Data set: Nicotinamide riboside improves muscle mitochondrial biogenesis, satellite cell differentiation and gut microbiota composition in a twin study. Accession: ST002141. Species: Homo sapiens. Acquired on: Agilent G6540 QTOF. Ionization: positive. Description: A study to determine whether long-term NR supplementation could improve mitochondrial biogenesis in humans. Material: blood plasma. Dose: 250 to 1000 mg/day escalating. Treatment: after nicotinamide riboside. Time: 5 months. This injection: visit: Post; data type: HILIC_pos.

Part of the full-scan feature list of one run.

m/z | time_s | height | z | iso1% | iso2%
1194.816 | 25 | 9.2e4 | 1 | 85 | 32
560.468 | 25 | 1.3e4 | - | - | -
1221.824 | 25 | 8.5e3 | 1 | 90 | -
515.413 | 26 | 1.3e6 | 1 | 32 | 9
532.439 | 26 | 1.2e6 | 1 | 33 | 9
663.453 | 26 | 1.0e6 | 1 | 44 | 10
537.394 | 26 | 5.6e4 | 1 | 30 | -
604.460 | 26 | 5.0e4 | 1 | 38 | 12
553.368 | 26 | 2.3e4 | 1 | 37 | 19
329.214 | 26 | 2.0e4 | 1 | 20 | -
707.489 | 26 | 1.4e4 | - | - | -
499.435 | 26 | 1.3e4 | - | - | -
621.309 | 26 | 1.3e4 | - | - | -
647.458 | 26 | 1.3e4 | 1 | 46 | -
708.501 | 26 | 1.0e4 | - | - | -
607.389 | 26 | 9.2e3 | - | - | -
750.404 | 26 | 9.0e3 | - | - | -
721.505 | 26 | 8.6e3 | 1 | 45 | -
546.452 | 26 | 6.0e3 | - | - | -
801.551 | 26 | 3.8e3 | - | - | -
587.436 | 26 | 3.0e3 | 1 | 50 | -
347.225 | 26 | 3.0e3 | - | - | -
872.768 | 26 | 2.5e3 | - | - | -
431.179 | 26 | 5.0e4 | 1 | 33 | -
430.379 | 26 | 3.1e4 | 1 | 34 | -
429.373 | 26 | 3.0e4 | - | - | -
531.408 | 26 | 3.0e4 | - | - | -
369.352 | 26 | 2.3e4 | 1 | 27 | -
637.305 | 26 | 1.9e4 | 1 | 35 | -
654.332 | 26 | 1.7e4 | 1 | 34 | -
473.318 | 26 | 1.2e4 | - | - | -
566.410 | 26 | 7.4e3 | - | - | -
571.448 | 26 | 6.4e3 | - | - | -
565.404 | 26 | 6.0e3 | - | - | -
567.417 | 26 | 5.5e3 | - | - | -
550.415 | 26 | 4.6e3 | - | - | -
874.783 | 26 | 2.3e3 | - | - | -
338.343 | 27 | 3.1e5 | 1 | 23 | 3
301.217 | 27 | 2.7e4 | 1 | 21 | -
226.181 | 27 | 2.3e4 | - | - | -
228.196 | 27 | 1.9e4 | 1 | 16 | -
551.425 | 27 | 1.9e4 | 1 | 50 | 25
714.370 | 27 | 1.4e4 | - | - | -
742.403 | 27 | 1.1e4 | - | - | -
244.191 | 27 | 8.8e3 | - | - | -
325.216 | 27 | 5.7e3 | - | - | -
728.387 | 27 | 5.3e3 | - | - | -
694.331 | 27 | 5.0e3 | - | - | -
530.311 | 27 | 3.9e3 | - | - | -
303.231 | 27 | 2.8e3 | - | - | -
399.251 | 27 | 2.8e3 | - | - | -
754.404 | 27 | 2.2e3 | - | - | -
568.298 | 27 | 2.1e6 | 1 | 27 | 6
585.273 | 27 | 4.1e5 | 1 | 36 | 7
640.320 | 27 | 1.1e5 | 1 | 31 | 8
320.171 | 27 | 9.2e4 | 1 | 14 | -
577.484 | 27 | 6.0e4 | 1 | 37 | -
816.424 | 27 | 6.0e4 | 1 | 44 | 11
392.192 | 27 | 5.9e4 | 1 | 19 | -
584.264 | 27 | 5.6e4 | - | - | -
177.055 | 27 | 5.4e4 | 1 | 12 | -
223.097 | 27 | 4.2e4 | 1 | 15 | -
622.309 | 27 | 3.8e4 | 1 | 32 | 17
575.468 | 27 | 3.5e4 | 1 | 36 | -
281.248 | 27 | 3.1e4 | 1 | 24 | -
595.494 | 27 | 2.5e4 | 1 | 40 | 22
299.140 | 27 | 2.5e4 | 1 | 18 | -
279.233 | 27 | 1.9e4 | 1 | 21 | -
579.497 | 27 | 1.8e4 | 1 | 27 | -
312.160 | 27 | 1.8e4 | 1 | 25 | -
299.259 | 27 | 1.6e4 | - | - | -
149.023 | 27 | 1.5e4 | - | - | -
593.479 | 27 | 1.4e4 | 1 | 40 | -
436.220 | 27 | 1.2e4 | - | - | -
336.326 | 27 | 1.1e4 | - | - | -
557.456 | 27 | 8.9e3 | - | - | -
591.462 | 27 | 8.6e3 | - | - | -
464.214 | 27 | 7.8e3 | - | - | -
619.495 | 27 | 7.7e3 | - | - | -
524.273 | 27 | 7.3e3 | 1 | 31 | -
297.243 | 27 | 7.1e3 | - | - | -
589.227 | 27 | 7.1e3 | - | - | -
380.337 | 27 | 6.5e3 | 1 | 29 | -
617.478 | 27 | 6.3e3 | 1 | 39 | -
386.218 | 27 | 6.2e3 | - | - | -
99.044 | 27 | 5.7e3 | - | - | -
641.545 | 27 | 5.6e3 | - | - | -
475.298 | 27 | 5.2e3 | 1 | 39 | -
581.242 | 27 | 4.7e3 | - | - | -
712.341 | 27 | 4.4e3 | - | - | -
572.318 | 27 | 4.3e3 | - | - | -
551.271 | 27 | 4.3e3 | - | - | -
299.201 | 27 | 4.2e3 | 1 | 31 | -
277.217 | 27 | 3.8e3 | - | - | -
635.470 | 27 | 3.6e3 | - | - | -
284.129 | 27 | 3.6e3 | - | - | -
633.452 | 27 | 3.5e3 | - | - | -
303.144 | 27 | 3.4e3 | - | - | -
354.337 | 27 | 3.2e3 | - | - | -
582.246 | 27 | 3.0e3 | - | - | -
319.227 | 27 | 2.9e3 | - | - | -
523.433 | 27 | 2.8e3 | - | - | -
541.296 | 27 | 2.7e3 | - | - | -
286.145 | 28 | 2.0e5 | 1 | 18 | -
309.113 | 28 | 3.8e4 | 1 | 19 | -
285.079 | 28 | 2.0e4 | - | - | -
295.227 | 28 | 1.0e4 | 1 | 17 | -
239.128 | 28 | 9.6e3 | - | - | -
468.389 | 28 | 8.7e3 | 1 | 47 | -
521.420 | 28 | 8.7e3 | 1 | 43 | -
424.363 | 28 | 8.4e3 | 1 | 27 | -
287.077 | 28 | 7.0e3 | - | - | -
163.076 | 28 | 6.6e3 | - | - | -
639.531 | 28 | 6.2e3 | - | - | -
158.154 | 28 | 5.6e3 | - | - | -
556.297 | 28 | 5.6e3 | - | - | -
326.305 | 28 | 5.3e3 | - | - | -
698.360 | 28 | 5.1e3 | 1 | 36 | -
496.276 | 28 | 4.2e3 | - | - | -
317.211 | 28 | 3.4e3 | - | - | -
341.212 | 28 | 3.2e3 | - | - | -
198.185 | 28 | 3.1e3 | - | - | -
201.055 | 28 | 2.7e3 | - | - | -
415.211 | 29 | 2.2e4 | 1 | 29 | -
183.078 | 29 | 2.1e4 | - | - | -
400.077 | 29 | 1.6e4 | - | - | -
432.238 | 29 | 1.3e4 | - | - | -
315.134 | 29 | 1.0e4 | - | - | -
512.415 | 29 | 5.8e3 | 1 | 33 | -
315.195 | 29 | 4.5e3 | - | - | -
333.206 | 29 | 2.2e3 | - | - | -
387.193 | 29 | 8.7e4 | 1 | 20 | 4
207.160 | 29 | 3.2e4 | - | - | -
200.165 | 29 | 2.6e4 | - | - | -
431.316 | 29 | 1.2e4 | 1 | 30 | -
471.347 | 29 | 7.6e3 | - | - | -
430.244 | 29 | 7.3e3 | - | - | -
109.101 | 29 | 6.9e3 | - | - | -
362.117 | 29 | 4.4e3 | - | - | -
131.107 | 29 | 4.1e3 | - | - | -
198.148 | 29 | 4.1e3 | - | - | -
760.430 | 29 | 3.7e3 | - | - | -
448.218 | 29 | 3.4e3 | - | - | -
512.271 | 29 | 2.8e3 | - | - | -
271.064 | 30 | 2.7e4 | - | - | -
311.129 | 30 | 2.3e4 | - | - | -
182.058 | 30 | 1.6e4 | - | - | -
165.031 | 30 | 9.8e3 | - | - | -
273.061 | 30 | 9.3e3 | - | - | -
431.234 | 30 | 7.9e3 | - | - | -
338.182 | 30 | 6.9e3 | - | - | -
406.208 | 30 | 4.4e3 | - | - | -
325.108 | 30 | 3.4e3 | - | - | -
217.121 | 30 | 3.0e3 | - | - | -
359.220 | 30 | 2.2e3 | - | - | -
514.287 | 31 | 6.7e4 | 1 | 23 | 5
384.083 | 31 | 3.7e4 | 1 | 17 | -
249.134 | 31 | 2.7e4 | 1 | 13 | -
655.318 | 31 | 1.2e4 | 1 | 34 | -
583.256 | 31 | 7.6e3 | - | - | -
136.112 | 31 | 6.4e3 | - | - | -
762.413 | 31 | 4.6e3 | - | - | -
322.187 | 31 | 3.4e3 | - | - | -
470.260 | 31 | 3.3e3 | - | - | -
536.271 | 31 | 2.8e3 | - | - | -
266.160 | 31 | 2.8e4 | 1 | 14 | -
547.220 | 31 | 9.3e3 | 1 | 32 | -
250.065 | 32 | 5.4e4 | 1 | 13 | -
284.332 | 32 | 9.6e3 | - | - | -
301.119 | 32 | 4.6e3 | - | - | -
111.116 | 32 | 2.3e3 | - | - | -
240.146 | 32 | 5.3e3 | - | - | -
211.144 | 32 | 5.3e3 | - | - | -
396.223 | 32 | 4.3e3 | - | - | -
346.124 | 32 | 3.3e3 | - | - | -
193.143 | 32 | 3.1e3 | - | - | -
318.134 | 32 | 2.7e3 | - | - | -
796.397 | 32 | 2.2e3 | 1 | 41 | -
195.088 | 33 | 1.5e5 | 1 | 9 | -
218.129 | 33 | 8.3e4 | 1 | 13 | -
363.217 | 33 | 1.1e4 | 1 | 26 | -
289.119 | 33 | 5.7e3 | - | - | -
205.098 | 33 | 2.3e3 | - | - | -
370.068 | 33 | 2.2e3 | - | - | -
198.053 | 34 | 4.7e4 | - | - | -
181.026 | 34 | 2.8e4 | - | - | -
225.064 | 34 | 9.8e3 | - | - | -
197.129 | 34 | 7.0e3 | - | - | -
152.071 | 34 | 5.4e3 | - | - | -
370.208 | 34 | 5.2e3 | - | - | -
204.113 | 34 | 5.1e3 | - | - | -
255.113 | 34 | 5.9e4 | 1 | 17 | -
237.102 | 34 | 5.1e4 | 1 | 18 | -
292.075 | 34 | 3.7e4 | 1 | 17 | -
299.150 | 34 | 8.4e3 | - | - | -
194.096 | 34 | 6.5e3 | - | - | -
593.332 | 34 | 4.7e3 | - | - | -
595.348 | 34 | 4.1e3 | - | - | -
436.234 | 35 | 3.0e4 | 1 | 29 | -
480.271 | 35 | 8.1e3 | - | - | -
294.110 | 35 | 5.8e3 | - | - | -
597.362 | 35 | 5.0e3 | - | - | -
271.206 | 35 | 3.7e3 | - | - | -
313.166 | 35 | 2.7e3 | - | - | -
114.091 | 35 | 3.4e6 | 1 | 6 | -
227.176 | 35 | 4.3e5 | - | - | -
96.081 | 35 | 6.6e3 | - | - | -
69.070 | 35 | 6.5e3 | - | - | -
79.054 | 35 | 6.4e3 | - | - | -
229.181 | 35 | 5.0e3 | - | - | -
776.539 | 35 | 3.4e3 | 1 | 54 | -
583.255 | 36 | 2.5e4 | - | - | -
210.222 | 36 | 8.3e3 | - | - | -
220.147 | 36 | 7.8e3 | - | - | -
615.245 | 36 | 3.2e3 | 1 | 41 | -
222.144 | 36 | 2.9e3 | - | - | -
333.145 | 37 | 1.0e4 | 1 | 19 | -
349.140 | 37 | 4.7e3 | - | - | -
158.118 | 37 | 3.7e3 | - | - | -
140.107 | 37 | 3.1e3 | - | - | -
182.191 | 37 | 2.4e3 | - | - | -
284.171 | 37 | 9.6e3 | - | - | -
267.144 | 37 | 7.6e3 | - | - | -
325.171 | 37 | 5.7e3 | - | - | -
631.238 | 37 | 2.8e3 | 1 | 48 | -
177.102 | 38 | 1.0e5 | 1 | 12 | -
460.275 | 38 | 1.2e4 | - | - | -
144.982 | 38 | 8.9e3 | - | - | -
134.060 | 38 | 6.2e3 | - | - | -
146.980 | 38 | 5.1e3 | - | - | -
784.587 | 38 | 3.0e3 | - | - | -
103.955 | 38 | 3.0e3 | - | - | -
200.165 | 38 | 2.9e3 | - | - | -
665.246 | 38 | 2.6e4 | 1 | 33 | 11
166.159 | 38 | 1.5e4 | - | - | -
144.174 | 38 | 7.5e3 | - | - | -
144.102 | 38 | 7.4e3 | - | - | -
184.206 | 38 | 6.6e3 | 1 | 16 | -
471.176 | 38 | 5.8e3 | - | - | -
228.196 | 38 | 3.1e3 | - | - | -
100.076 | 39 | 3.9e4 | - | - | -
235.181 | 39 | 9.0e3 | - | - | -
876.684 | 39 | 6.5e3 | 1 | 48 | -
874.668 | 39 | 5.2e3 | 1 | 61 | -
878.698 | 39 | 4.7e3 | 1 | 46 | -
586.273 | 39 | 2.7e3 | - | - | -
902.698 | 39 | 2.3e3 | - | - | -
818.606 | 40 | 1.5e5 | 1 | 50 | -
790.574 | 40 | 1.1e5 | 1 | 45 | -
816.591 | 40 | 3.1e4 | 1 | 48 | -
854.569 | 40 | 2.9e4 | 1 | 55 | -
246.124 | 40 | 2.6e4 | - | - | -
856.582 | 40 | 1.9e4 | 1 | 47 | -
228.232 | 40 | 1.9e4 | 1 | 15 | -
858.598 | 40 | 1.1e4 | 1 | 39 | -
850.666 | 40 | 9.7e3 | 1 | 52 | -
860.612 | 40 | 9.0e3 | 1 | 50 | -
862.629 | 40 | 8.0e3 | 1 | 49 | -
847.639 | 40 | 5.4e3 | - | - | -
844.619 | 40 | 5.2e3 | 1 | 54 | -
834.599 | 40 | 7.0e5 | 1 | 52 | -
794.604 | 40 | 4.4e5 | 1 | 50 | -
766.573 | 40 | 3.3e5 | 1 | 45 | -
832.583 | 40 | 2.7e5 | 1 | 47 | -
768.587 | 40 | 2.6e5 | 1 | 41 | 24
792.589 | 40 | 2.4e5 | 1 | 48 | -
130.159 | 40 | 9.2e4 | 1 | 8 | -
830.566 | 40 | 6.9e4 | 1 | 51 | -
828.550 | 40 | 7.3e3 | 1 | 57 | -
170.154 | 40 | 6.1e3 | - | - | -
806.567 | 41 | 2.5e6 | 1 | 50 | -
808.581 | 41 | 1.4e6 | 1 | 42 | -
810.598 | 41 | 1.2e6 | 1 | 46 | 26
1588.127 | 41 | 1.2e5 | 1 | 92 | -
804.551 | 41 | 6.6e4 | 1 | 50 | -
742.572 | 41 | 5.4e4 | 1 | 45 | -
181.072 | 41 | 1.5e4 | - | - | -
1550.143 | 41 | 1.5e4 | 1 | 77 | 75
1575.149 | 41 | 1.4e4 | 1 | 144 | 107
1579.169 | 41 | 9.8e3 | - | - | -
740.558 | 41 | 3.2e3 | 1 | 50 | -
782.568 | 42 | 2.9e6 | 1 | 47 | -
784.582 | 42 | 1.8e6 | 1 | 42 | -
786.599 | 42 | 1.3e6 | 1 | 43 | 16
780.553 | 42 | 7.0e5 | 1 | 47 | -
1564.127 | 42 | 1.3e5 | 1 | 90 | -
426.357 | 42 | 2.3e4 | 1 | 30 | -
1526.137 | 42 | 7.4e3 | 1 | 80 | 104
1555.156 | 42 | 6.3e3 | 1 | 72 | 69
428.371 | 42 | 5.0e3 | - | - | -
718.567 | 42 | 4.9e3 | 1 | 62 | -
1524.132 | 42 | 4.8e3 | 1 | 77 | -
125.000 | 42 | 4.7e3 | - | - | -
716.556 | 42 | 3.0e3 | 1 | 41 | -
758.570 | 42 | 5.8e6 | 1 | 46 | -
756.555 | 42 | 3.6e5 | 1 | 43 | -
1516.133 | 42 | 3.0e5 | 1 | 90 | 89
1540.129 | 42 | 1.6e5 | 1 | 84 | -
1538.113 | 42 | 4.0e4 | 1 | 92 | -
1514.115 | 42 | 3.8e4 | 1 | 86 | -
754.538 | 42 | 2.9e4 | 1 | 43 | -
184.073 | 42 | 2.7e4 | 1 | 7 | -
400.342 | 42 | 1.8e4 | 1 | 24 | -
1504.134 | 42 | 6.8e3 | - | - | -
1513.105 | 42 | 6.4e3 | - | - | -
1531.145 | 42 | 6.2e3 | - | - | -
272.259 | 42 | 2.8e3 | - | - | -
425.346 | 42 | 2.5e3 | - | - | -
1500.128 | 42 | 2.4e3 | - | - | -
732.555 | 43 | 2.9e5 | 1 | 40 | 21
730.539 | 43 | 1.1e5 | 1 | 43 | -
706.539 | 43 | 3.7e4 | - | - | -
185.129 | 43 | 3.6e4 | 1 | 11 | -
195.123 | 43 | 2.6e4 | 1 | 12 | -
1490.115 | 43 | 2.6e4 | 1 | 85 | 67
704.524 | 43 | 1.9e4 | 1 | 33 | -
818.593 | 43 | 1.5e4 | 1 | 42 | -
1488.100 | 43 | 1.0e4 | 1 | 92 | -
822.566 | 43 | 1.0e4 | 1 | 46 | -
398.326 | 43 | 9.8e3 | 1 | 25 | -
816.575 | 43 | 7.6e3 | 1 | 42 | -
824.578 | 43 | 7.5e3 | 1 | 51 | -
720.563 | 43 | 7.3e3 | 1 | 44 | -
1502.132 | 43 | 5.5e3 | - | - | -
826.593 | 43 | 5.3e3 | 1 | 42 | -
396.311 | 43 | 3.7e3 | - | - | -
123.055 | 43 | 3.3e3 | - | - | -
212.149 | 43 | 3.1e3 | - | - | -
708.546 | 43 | 2.8e3 | - | - | -
476.307 | 43 | 2.8e3 | - | - | -
828.606 | 43 | 2.7e3 | 1 | 58 | -
520.334 | 43 | 2.6e3 | - | - | -
432.280 | 43 | 2.5e3 | - | - | -
126.091 | 43 | 2.3e3 | - | - | -
370.296 | 43 | 7.7e4 | 1 | 22 | -
790.561 | 43 | 4.2e4 | 1 | 43 | -
800.581 | 43 | 3.1e4 | 1 | 50 | -
798.569 | 43 | 3.0e4 | 1 | 44 | -
802.596 | 43 | 2.5e4 | 1 | 45 | -
746.580 | 43 | 1.8e4 | - | - | -
372.311 | 43 | 1.7e4 | - | - | -
750.544 | 43 | 1.7e4 | 1 | 42 | -
316.212 | 43 | 1.5e4 | - | - | -
358.296 | 43 | 1.4e4 | 1 | 19 | -
678.508 | 43 | 1.0e4 | 1 | 42 | -
752.556 | 43 | 9.3e3 | - | - | -
392.281 | 43 | 6.7e3 | - | - | -
1533.131 | 43 | 6.6e3 | - | - | -
151.097 | 43 | 6.1e3 | - | - | -
394.297 | 43 | 4.1e3 | - | - | -
1508.109 | 43 | 4.0e3 | 1 | 72 | 82
378.783 | 43 | 2.9e3 | - | - | -
168.123 | 43 | 2.2e3 | - | - | -
774.567 | 44 | 1.3e5 | 1 | 43 | 17
585.271 | 44 | 1.2e5 | 1 | 33 | 7
184.170 | 44 | 4.1e4 | 1 | 14 | -
368.280 | 44 | 2.7e4 | 1 | 23 | -
1342.834 | 44 | 2.1e4 | 1 | 76 | 63
724.527 | 44 | 1.1e4 | 1 | 49 | -
1366.833 | 44 | 6.6e3 | 1 | 72 | 106
174.149 | 44 | 5.8e3 | - | - | -
128.107 | 44 | 5.4e3 | - | - | -
570.309 | 44 | 4.4e3 | - | - | -
583.255 | 44 | 4.0e3 | 1 | 49 | -
722.513 | 44 | 3.8e3 | 1 | 39 | -
858.585 | 44 | 3.8e3 | - | - | -
581.239 | 44 | 3.5e3 | - | - | -
1535.133 | 44 | 2.8e3 | 1 | 115 | -
846.545 | 44 | 2.4e3 | - | - | -
356.280 | 45 | 1.2e4 | 1 | 19 | -
812.543 | 45 | 8.5e3 | 1 | 47 | -
599.389 | 45 | 6.1e3 | 1 | 33 | -
142.159 | 45 | 5.8e3 | - | - | -
842.589 | 45 | 5.0e3 | 1 | 43 | 25
136.112 | 45 | 3.9e3 | - | - | -
300.200 | 45 | 3.3e3 | - | - | -
856.570 | 45 | 3.0e3 | 1 | 55 | -
854.555 | 45 | 3.0e3 | 1 | 52 | -
424.357 | 45 | 2.9e3 | - | - | -
344.280 | 45 | 4.9e4 | 1 | 20 | 4
114.091 | 45 | 1.8e4 | 1 | 8 | -
764.523 | 45 | 1.7e4 | 1 | 44 | -
366.264 | 45 | 6.6e3 | 1 | 36 | -
342.264 | 46 | 6.7e4 | 1 | 19 | -
814.559 | 46 | 1.3e4 | 1 | 54 | -
838.559 | 46 | 9.2e3 | 1 | 52 | -
840.574 | 46 | 6.4e3 | 1 | 54 | -
740.523 | 46 | 6.2e3 | 1 | 47 | -
123.116 | 46 | 4.2e3 | - | - | -
828.543 | 46 | 2.9e3 | - | - | -
193.097 | 46 | 1.0e4 | - | - | -
796.551 | 46 | 1.0e4 | - | - | -
138.128 | 46 | 5.1e3 | - | - | -
330.263 | 47 | 4.5e3 | - | - | -
441.790 | 47 | 2.4e3 | 2 | 43 | -
340.249 | 48 | 5.5e3 | 1 | 21 | -
228.196 | 48 | 3.5e3 | - | - | -
650.442 | 48 | 3.4e3 | 1 | 45 | -
716.525 | 48 | 3.4e3 | 1 | 44 | -
663.453 | 49 | 3.0e3 | - | - | -
